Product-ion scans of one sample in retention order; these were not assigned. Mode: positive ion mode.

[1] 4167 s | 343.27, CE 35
288.867;2.9,
294.234;3.6,
300.983;4.7,
306.789;8.6,
325.264;100.0

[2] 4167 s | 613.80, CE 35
285.317;31.4,
337.337;19.6,
345.348;21.9,
350.882;12.1,
409.139;12.0,
422.219;45.1,
424.109;9.7,
433.207;31.4,
443.370;13.7,
515.529;12.9,
524.923;22.6,
539.099;8.9,
553.463;71.6,
579.313;8.2,
586.656;39.5,
596.301;16.1,
605.570;100.0

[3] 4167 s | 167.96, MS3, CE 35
71.041;2.7,
96.768;4.2,
98.854;2.4,
110.014;78.7,
122.006;3.3,
126.038;34.1,
127.044;7.3,
137.860;19.1,
140.118;5.5,
150.043;100.0

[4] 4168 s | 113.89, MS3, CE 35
95.959;100.0

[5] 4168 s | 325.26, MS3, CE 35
105.111;5.7,
117.014;16.9,
123.143;11.7,
129.066;7.2,
144.457;8.7,
149.239;16.3,
159.165;14.2,
168.808;22.0,
171.098;4.2,
183.100;4.9,
206.910;24.9,
225.023;5.3,
228.278;15.5,
239.302;11.3,
247.429;57.3,
251.413;5.7,
269.314;15.1,
281.641;9.8,
305.337;14.1,
307.202;100.0

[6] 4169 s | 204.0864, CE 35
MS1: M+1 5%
83.931;2.1,
95.970;16.8,
97.008;2.5,
110.011;3.1,
113.974;73.5,
125.974;23.6,
127.053;3.6,
138.008;31.1,
143.986;14.4,
149.939;9.7,
156.041;24.4,
162.054;2.6,
167.879;100.0,
186.076;42.9

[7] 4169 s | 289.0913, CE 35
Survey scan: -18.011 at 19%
126.921;55.5,
144.923;16.2,
151.048;8.1,
165.167;11.4,
175.016;13.7,
188.983;8.8,
195.072;6.4,
198.974;6.6,
199.954;17.8,
200.912;6.1,
207.019;7.1,
210.919;8.7,
223.177;10.3,
225.035;10.1,
241.077;22.6,
243.110;7.2,
253.192;43.1,
261.143;16.7,
271.233;100.0,
280.172;51.1,
280.832;9.4,
281.705;7.4

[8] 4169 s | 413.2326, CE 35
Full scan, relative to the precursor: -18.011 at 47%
179.050;5.8,
213.156;5.0,
241.168;11.3,
254.196;7.3,
265.099;8.5,
268.141;6.3,
269.220;8.4,
271.278;8.3,
281.243;4.9,
283.228;7.7,
291.225;7.6,
297.238;8.9,
311.245;21.0,
319.353;8.1,
322.732;13.0,
325.303;8.2,
341.288;9.5,
349.101;7.0,
352.984;25.8,
367.235;7.5,
395.287;100.0,
404.203;9.7

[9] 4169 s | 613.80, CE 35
205.113;27.4,
307.096;14.2,
328.349;27.7,
337.354;76.3,
360.779;22.4,
416.147;18.5,
442.661;65.7,
493.116;87.9,
493.804;16.1,
511.440;17.5,
513.972;15.9,
515.942;87.4,
523.281;49.0,
528.407;36.9,
554.388;21.2,
569.172;99.4,
571.618;39.9,
580.498;41.0,
592.573;15.5,
595.005;43.1,
596.167;100.0,
596.782;15.1

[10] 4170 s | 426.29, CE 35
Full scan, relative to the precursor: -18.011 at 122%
222.147;15.5,
225.880;8.3,
253.043;35.7,
268.117;32.0,
271.224;48.2,
281.320;17.3,
324.290;28.1,
332.276;8.4,
395.257;14.5,
408.287;100.0,
409.418;8.6

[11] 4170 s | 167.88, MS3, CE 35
80.100;6.8,
95.913;3.0,
108.059;2.6,
109.947;68.0,
121.867;2.1,
125.926;100.0,
126.981;15.1,
137.972;33.9,
150.001;70.3

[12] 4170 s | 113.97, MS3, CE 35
95.955;100.0

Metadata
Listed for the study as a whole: food metagenome, blank sample
MS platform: LTQ-FT (Thermo Fisher Scientific)
Sample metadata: food: Honey; organism: food metagenome
Project: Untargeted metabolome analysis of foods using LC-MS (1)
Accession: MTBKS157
